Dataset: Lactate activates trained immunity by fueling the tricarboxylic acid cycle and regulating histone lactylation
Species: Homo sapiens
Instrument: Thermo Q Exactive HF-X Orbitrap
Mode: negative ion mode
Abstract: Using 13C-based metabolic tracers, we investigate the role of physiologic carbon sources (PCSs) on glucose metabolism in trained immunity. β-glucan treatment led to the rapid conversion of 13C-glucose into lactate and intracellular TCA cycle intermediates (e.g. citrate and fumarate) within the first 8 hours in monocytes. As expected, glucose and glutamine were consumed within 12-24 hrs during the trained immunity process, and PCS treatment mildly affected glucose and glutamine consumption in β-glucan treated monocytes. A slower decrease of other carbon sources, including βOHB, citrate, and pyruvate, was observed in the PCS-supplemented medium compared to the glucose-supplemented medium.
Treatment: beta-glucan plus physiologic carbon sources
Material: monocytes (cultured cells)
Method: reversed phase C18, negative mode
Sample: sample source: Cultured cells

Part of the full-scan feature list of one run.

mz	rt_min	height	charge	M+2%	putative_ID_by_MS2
89.025	0.06	3.5e5	-	-
89.025	0.14	3.3e5	-	-
89.025	0.23	3.3e5	-	-
89.025	0.31	3.1e5	-	-
89.025	0.38	3.1e5	-	-
89.025	0.41	2.8e5	-	-
172.958	0.45	3.8e5	-	-
174.957	0.45	2.7e5	-	-
289.068	0.56	1.5e6	1	-
271.058	0.56	7.6e5	-	-
191.020	0.57	3.6e6	1	-	Citric acid, C6H8O7 [M-H]-
399.011	0.57	5.5e5	-	-	C8H17O14P2-
338.990	0.57	4.7e5	-	-	C6H13O12P2-
96.960	0.57	3.3e5	-	-
111.009	0.57	2.9e5	-	-
369.000	0.57	2.9e5	-	-
184.986	0.59	6.9e6	-	-
336.017	0.59	5.0e6	-	-
166.976	0.59	1.5e6	-	-
89.025	0.59	6.9e5	-	-
88.988	0.59	4.2e5	-	-
275.018	0.59	2.9e5	-	-
96.970	0.62	7.5e7	-	-	H2O4P-
133.015	0.62	4.6e7	-	-	C4H5O5-
176.936	0.62	1.9e7	-	-
146.046	0.62	1.6e7	1	-	C5H9NO4 [M-H]-
259.023	0.62	1.1e7	-	-
229.012	0.62	4.3e6	-	-
102.056	0.62	1.5e6	-	-
140.012	0.62	1.2e6	-	-
319.044	0.62	7.8e5	-	-
174.041	0.62	6.7e5	-	-
117.020	0.62	6.4e5	-	-
98.974	0.62	4.8e5	-	-
199.002	0.62	3.7e5	-	-
152.003	0.62	2.9e5	-	-
314.019	0.62	2.8e5	-	-
231.028	0.62	2.5e5	-	-
124.008	0.64	2.3e8	1	5
271.004	0.64	1.5e7	-	-
243.967	0.64	5.5e6	-	-
259.940	0.64	2.2e6	-	-
88.041	0.64	2.1e6	-	-
125.007	0.64	1.8e6	-	-
105.020	0.64	1.2e6	-	-
273.000	0.64	1.1e6	-	-
94.925	0.64	9.6e5	-	-
170.903	0.64	5.9e5	-	-
79.957	0.64	3.0e5	-	-
75.009	0.64	2.4e5	-	-
145.062	0.66	2.5e7	1	2	C5H9N2O3-
236.021	0.66	8.8e6	1	-
191.995	0.66	6.3e6	1	3
251.995	0.66	4.0e6	-	-
256.050	0.66	3.7e6	1	29	C7H14NO7S-
126.905	0.66	3.1e6	-	-
252.055	0.66	2.3e6	1	-	C8H14NO6S-
146.983	0.66	1.8e6	-	-
257.076	0.66	1.8e6	-	-
127.052	0.66	1.7e6	-	-
118.051	0.66	1.5e6	-	-
102.957	0.66	1.2e6	-	-
104.036	0.66	1.2e6	-	-
308.033	0.66	1.1e6	-	-
164.957	0.66	1.1e6	-	-
131.047	0.66	7.7e5	-	-
203.021	0.66	7.6e5	-	-
174.089	0.66	7.0e5	-	-
125.005	0.66	7.0e5	-	-
148.980	0.66	6.1e5	-	-
208.984	0.66	5.7e5	-	-
225.062	0.66	5.4e5	-	-
162.957	0.66	4.6e5	-	-
118.931	0.66	4.1e5	-	-
104.954	0.66	4.1e5	-	-
224.958	0.66	3.5e5	-	-
286.060	0.66	3.5e5	-	-
259.982	0.66	3.5e5	-	-
87.009	0.66	2.9e5	-	-
218.995	0.66	2.9e5	-	-
106.981	0.66	2.6e5	-	-
108.013	0.66	2.3e5	-	-
214.049	0.66	2.2e5	-	-
89.025	0.67	5.6e7	1	1
128.036	0.67	2.3e6	1	-	C5H6NO3-
207.969	0.67	2.2e6	-	-
213.050	0.67	2.1e6	-	-
217.012	0.67	1.9e6	-	-
172.986	0.67	1.5e6	-	-
173.105	0.67	7.6e5	-	-	Arginine, C6H14N4O2 [M-H]-
229.024	0.67	6.1e5	-	-
206.104	0.67	5.7e5	-	-
179.057	0.67	5.7e5	-	-
151.062	0.67	4.1e5	-	-
180.931	0.67	3.9e5	-	-
186.039	0.67	3.4e5	-	-
275.956	0.67	3.1e5	-	-
274.037	0.67	3.0e5	-	-
359.918	0.67	2.8e5	-	-
88.041	0.69	2.9e7	1	-
